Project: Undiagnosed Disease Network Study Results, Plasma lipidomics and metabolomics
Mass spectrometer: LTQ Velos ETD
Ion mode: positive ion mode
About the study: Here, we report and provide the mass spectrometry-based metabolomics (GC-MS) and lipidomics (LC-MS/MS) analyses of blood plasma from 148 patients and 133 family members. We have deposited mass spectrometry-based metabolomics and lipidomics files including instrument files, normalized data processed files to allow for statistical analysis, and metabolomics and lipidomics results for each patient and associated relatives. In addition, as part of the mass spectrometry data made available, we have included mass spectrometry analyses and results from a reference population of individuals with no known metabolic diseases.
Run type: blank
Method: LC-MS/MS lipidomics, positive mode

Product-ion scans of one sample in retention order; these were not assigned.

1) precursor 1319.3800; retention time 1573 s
strong (>30%): 643.2451 663.4364 985.8524 1011.9796 1187.8525 1234.1620 1247.6534 1264.2128 1277.9283 1301.5365

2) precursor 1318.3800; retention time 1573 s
strong (>30%): 772.7571 926.0949 936.8600 990.7134 993.3699 1088.9307 1157.4338 1260.1962 1280.4812 1300.0315

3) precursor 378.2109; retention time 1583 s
strong (>30%): 360.3092 361.1938
medium (5-30%): 97.0982 115.1530 123.0737 248.2809 318.3295 319.2302 332.3120 343.3002

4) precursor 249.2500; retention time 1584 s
strong (>30%): 132.1074
medium (5-30%): 118.0793 231.1248

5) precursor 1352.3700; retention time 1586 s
strong (>30%): 341.0139 355.0581 356.0593 429.0384 430.0672 431.0624 503.0587
medium (5-30%): 281.0352 357.0299 504.0491

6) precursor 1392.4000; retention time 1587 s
strong (>30%): 1374.3463 1375.1888
medium (5-30%): 999.8860 1235.8250 1256.7350 1329.7231 1331.2850 1332.0555 1345.1007 1362.5676

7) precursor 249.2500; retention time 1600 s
strong (>30%): 132.1423
medium (5-30%): 118.1305 231.1700

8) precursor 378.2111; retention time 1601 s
strong (>30%): 95.0856 97.0643 99.0437 115.0750 123.0798 131.0707 206.1187 234.9487 360.2213 360.2615

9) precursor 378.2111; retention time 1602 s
strong (>30%): 318.2373 360.2664 361.2603
medium (5-30%): 99.1129 141.1520 248.1540 319.2351 334.2706 342.2335 343.2471

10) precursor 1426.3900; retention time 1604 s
strong (>30%): 341.0157 355.0238 429.0507 430.1324 503.0806
medium (5-30%): 356.1463 357.0793 431.0549 504.0610 505.2146

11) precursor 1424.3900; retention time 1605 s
strong (>30%): 355.0797 429.1931 503.1279
medium (5-30%): 325.0083 341.0327 415.1640 1407.4398
weak (<5%): 577.1483 1390.8452 1405.4771

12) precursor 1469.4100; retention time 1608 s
strong (>30%): 1255.4395 1302.1959 1407.1620 1409.3750 1451.1953
medium (5-30%): 839.5824 1163.3657 1295.3051 1413.5553 1452.2825

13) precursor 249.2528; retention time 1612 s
strong (>30%): 118.1236 132.1700
medium (5-30%): 231.1718

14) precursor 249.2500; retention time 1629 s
strong (>30%): 132.0887
medium (5-30%): 118.1199 231.1359

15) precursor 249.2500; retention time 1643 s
strong (>30%): 132.0703
medium (5-30%): 118.1231 231.1805

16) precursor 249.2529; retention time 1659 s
strong (>30%): 132.1190
medium (5-30%): 118.1587 231.1904

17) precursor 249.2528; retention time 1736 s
strong (>30%): 118.1285 132.1052
medium (5-30%): 231.1664

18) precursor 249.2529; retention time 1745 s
strong (>30%): 132.1077
medium (5-30%): 118.1075 231.1073

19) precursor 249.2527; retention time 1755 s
strong (>30%): 118.1163 132.1154
medium (5-30%): 231.2346

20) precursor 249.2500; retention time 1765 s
strong (>30%): 132.1602
medium (5-30%): 118.1351 231.1256

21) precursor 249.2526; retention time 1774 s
strong (>30%): 118.0912 132.1122
medium (5-30%): 231.1182

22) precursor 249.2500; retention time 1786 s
strong (>30%): 132.1406
medium (5-30%): 118.1292 231.1694

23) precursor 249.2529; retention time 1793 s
strong (>30%): 132.1039
medium (5-30%): 118.0936 231.1242

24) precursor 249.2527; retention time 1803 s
strong (>30%): 118.1254 132.1370
medium (5-30%): 231.1462

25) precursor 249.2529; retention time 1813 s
strong (>30%): 118.1094 132.1312
medium (5-30%): 231.1451

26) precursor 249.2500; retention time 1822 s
strong (>30%): 132.1227
medium (5-30%): 118.1022 231.1170

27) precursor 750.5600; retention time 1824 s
strong (>30%): 665.2931 692.4011 732.6630
medium (5-30%): 283.2379 564.1629 689.6813 690.4616 714.7524 715.4972 733.4851

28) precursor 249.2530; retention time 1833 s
strong (>30%): 132.1433
medium (5-30%): 118.1179 231.1511

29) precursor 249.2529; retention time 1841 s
strong (>30%): 132.1550
medium (5-30%): 231.1460

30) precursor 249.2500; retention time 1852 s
strong (>30%): 118.0960 132.1206
medium (5-30%): 231.1388

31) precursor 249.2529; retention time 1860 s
strong (>30%): 132.1286
medium (5-30%): 118.1155 231.1895

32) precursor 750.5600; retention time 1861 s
strong (>30%): 95.0843 283.2659 441.0836 442.0052 498.4325 689.5258 692.2609 731.3842 732.7563 750.5552

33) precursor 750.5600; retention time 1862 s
strong (>30%): 690.4850 692.6096 732.7007 733.7014
medium (5-30%): 620.5080 665.2194 691.6257 706.2639 714.6951 731.7199

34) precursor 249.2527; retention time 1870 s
strong (>30%): 132.1268
medium (5-30%): 118.1067 231.0962

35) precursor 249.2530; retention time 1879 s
strong (>30%): 132.1083
medium (5-30%): 231.2462

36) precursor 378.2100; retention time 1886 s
strong (>30%): 318.1982 360.1845 361.1754
medium (5-30%): 99.1044 115.1044 248.1862 293.1808 319.0807 320.2217 342.3824

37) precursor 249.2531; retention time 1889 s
strong (>30%): 132.1165
medium (5-30%): 118.1163 231.1047

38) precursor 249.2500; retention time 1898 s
strong (>30%): 132.0799
medium (5-30%): 118.1187 231.1577

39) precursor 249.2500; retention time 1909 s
strong (>30%): 132.1355
medium (5-30%): 231.1474

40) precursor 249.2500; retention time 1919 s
strong (>30%): 132.1358
medium (5-30%): 118.1193 231.1320

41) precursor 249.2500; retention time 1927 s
strong (>30%): 118.1295 132.1328
medium (5-30%): 231.1508

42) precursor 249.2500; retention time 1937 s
strong (>30%): 132.1604
medium (5-30%): 118.1406 231.2377

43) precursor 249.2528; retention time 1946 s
strong (>30%): 118.1603 132.1446
medium (5-30%): 231.1779

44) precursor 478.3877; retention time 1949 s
strong (>30%): 419.1747 460.3600 461.2639
medium (5-30%): 417.2953 418.1564 420.2378 421.1358 435.2883 442.2631 443.2480

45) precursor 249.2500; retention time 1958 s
strong (>30%): 132.1068
medium (5-30%): 118.1352 231.2025

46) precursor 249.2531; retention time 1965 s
strong (>30%): 118.0956 132.1105
medium (5-30%): 231.1018

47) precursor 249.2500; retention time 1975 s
strong (>30%): 132.0981
medium (5-30%): 118.1309 231.1390

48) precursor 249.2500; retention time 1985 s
strong (>30%): 132.1579
medium (5-30%): 118.1309 231.1278

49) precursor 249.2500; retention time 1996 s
strong (>30%): 132.0868
medium (5-30%): 118.0909 231.1560

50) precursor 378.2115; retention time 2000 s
strong (>30%): 318.0964 360.1543 361.1091
medium (5-30%): 97.0691 99.0886 156.9520 248.1058 319.2505 334.2829 342.2390

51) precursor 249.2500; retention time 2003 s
strong (>30%): 132.1493
medium (5-30%): 118.1036 231.1802

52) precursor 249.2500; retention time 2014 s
strong (>30%): 132.1206
medium (5-30%): 118.1556 231.1253

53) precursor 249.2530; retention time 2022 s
strong (>30%): 132.1309
medium (5-30%): 118.1093 231.1044

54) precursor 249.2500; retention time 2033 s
strong (>30%): 132.1466
medium (5-30%): 118.1370 231.1855

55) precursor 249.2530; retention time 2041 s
strong (>30%): 118.1418 132.1243
medium (5-30%): 231.1256
